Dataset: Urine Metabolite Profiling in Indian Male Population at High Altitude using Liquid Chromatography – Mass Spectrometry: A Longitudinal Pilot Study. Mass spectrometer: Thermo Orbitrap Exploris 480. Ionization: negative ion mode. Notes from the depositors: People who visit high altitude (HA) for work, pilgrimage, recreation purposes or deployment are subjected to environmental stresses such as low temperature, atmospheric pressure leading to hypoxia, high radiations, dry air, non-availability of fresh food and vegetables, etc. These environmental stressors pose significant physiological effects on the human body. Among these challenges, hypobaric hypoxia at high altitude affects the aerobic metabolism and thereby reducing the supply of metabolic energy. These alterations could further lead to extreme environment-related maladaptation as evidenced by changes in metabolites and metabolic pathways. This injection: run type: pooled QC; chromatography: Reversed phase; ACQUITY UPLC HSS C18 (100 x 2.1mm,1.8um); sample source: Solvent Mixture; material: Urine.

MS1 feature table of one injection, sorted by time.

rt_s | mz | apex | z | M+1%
346 | 306.137 | 1.9e6 | - | -
346 | 288.090 | 1.9e6 | - | -
346 | 558.163 | 1.8e6 | - | -
347 | 107.050 | 1.4e7 | - | -
347 | 367.102 | 9.5e6 | 1 | 19
347 | 334.092 | 8.7e6 | 1 | 18
347 | 415.123 | 7.9e6 | 1 | 22
347 | 399.164 | 7.3e6 | 1 | 29
347 | 322.092 | 5.2e6 | - | -
347 | 367.065 | 4.7e6 | - | -
347 | 164.071 | 4.2e6 | - | -
347 | 230.102 | 4.2e6 | - | -
347 | 318.064 | 2.4e6 | - | -
347 | 418.152 | 2.3e6 | - | -
348 | 548.215 | 1.4e7 | 1 | 25
348 | 227.996 | 1.3e7 | 1 | 6
348 | 369.081 | 1.3e7 | - | -
348 | 338.087 | 2.6e6 | - | -
348 | 202.995 | 2.4e6 | - | -
348 | 273.097 | 2.0e6 | - | -
349 | 213.076 | 7.9e6 | - | -
349 | 123.045 | 5.1e6 | - | -
349 | 246.097 | 4.7e6 | - | -
349 | 572.142 | 4.5e6 | - | -
349 | 228.087 | 3.9e6 | - | -
349 | 331.139 | 3.5e6 | 1 | 22
349 | 415.159 | 2.8e6 | - | -
349 | 501.189 | 2.7e6 | - | -
349 | 316.139 | 2.7e6 | - | -
349 | 353.086 | 2.7e6 | - | -
349 | 763.300 | 2.4e6 | - | -
349 | 729.222 | 2.4e6 | - | -
349 | 239.058 | 2.3e6 | - | -
349 | 301.139 | 2.0e6 | - | -
349 | 216.123 | 1.9e6 | - | -
350 | 278.106 | 1.1e7 | - | -
350 | 603.275 | 9.7e6 | - | -
350 | 575.142 | 8.4e6 | 1 | 29
350 | 332.116 | 5.9e6 | - | -
350 | 306.100 | 5.4e6 | 1 | 15
350 | 391.032 | 5.1e6 | 1 | 17
350 | 262.074 | 4.8e6 | - | -
350 | 325.092 | 4.0e6 | - | -
350 | 719.274 | 3.6e6 | 1 | 25
350 | 731.274 | 3.5e6 | - | -
350 | 615.275 | 3.3e6 | - | -
350 | 202.996 | 2.7e6 | - | -
350 | 229.107 | 2.6e6 | - | -
350 | 329.159 | 2.0e6 | - | -
351 | 405.211 | 5.3e6 | - | -
351 | 385.112 | 5.1e6 | - | -
351 | 475.144 | 2.1e6 | - | -
351 | 197.118 | 1.9e6 | - | -
351 | 302.106 | 1.9e6 | - | -
352 | 369.117 | 8.4e6 | 1 | 19
352 | 261.043 | 8.0e6 | 1 | 12
352 | 299.076 | 7.7e6 | - | -
352 | 229.017 | 5.2e6 | - | -
352 | 203.005 | 3.7e6 | - | -
352 | 303.107 | 3.0e6 | - | -
352 | 357.154 | 2.1e6 | - | -
352 | 190.050 | 2.0e6 | - | -
352 | 461.165 | 1.9e6 | - | -
353 | 275.058 | 1.0e7 | 1 | 15
353 | 230.996 | 5.7e6 | - | -
353 | 419.154 | 4.9e6 | 1 | 30
353 | 461.201 | 4.8e6 | 1 | 19
353 | 311.160 | 4.7e6 | - | -
353 | 548.234 | 4.6e6 | - | -
353 | 387.164 | 4.5e6 | - | -
353 | 254.996 | 2.9e6 | - | -
353 | 231.032 | 2.5e6 | - | -
353 | 385.149 | 2.4e6 | - | -
353 | 325.139 | 2.2e6 | - | -
353 | 301.996 | 1.8e6 | - | -
354 | 347.133 | 1.5e7 | 1 | 19
354 | 279.097 | 9.3e6 | 1 | 12
354 | 327.107 | 9.2e6 | 1 | 22
354 | 417.175 | 8.8e6 | 1 | 19
354 | 285.133 | 8.4e6 | 1 | 18
354 | 471.185 | 6.1e6 | - | -
354 | 139.112 | 5.4e6 | - | -
354 | 237.089 | 4.7e6 | - | -
354 | 162.022 | 4.5e6 | - | -
354 | 299.112 | 4.2e6 | - | -
354 | 303.144 | 3.8e6 | - | -
354 | 113.061 | 3.7e6 | - | -
354 | 377.180 | 3.4e6 | - | -
354 | 157.123 | 3.3e6 | - | -
354 | 155.107 | 3.0e6 | - | -
354 | 273.133 | 2.8e6 | - | -
354 | 346.095 | 2.7e6 | - | -
354 | 245.102 | 2.7e6 | - | -
354 | 244.118 | 2.6e6 | - | -
354 | 183.102 | 2.4e6 | - | -
354 | 359.097 | 2.2e6 | - | -
354 | 242.102 | 2.0e6 | - | -
355 | 236.092 | 9.1e6 | 1 | 13
355 | 172.097 | 8.3e6 | - | -
355 | 451.099 | 4.5e6 | - | -
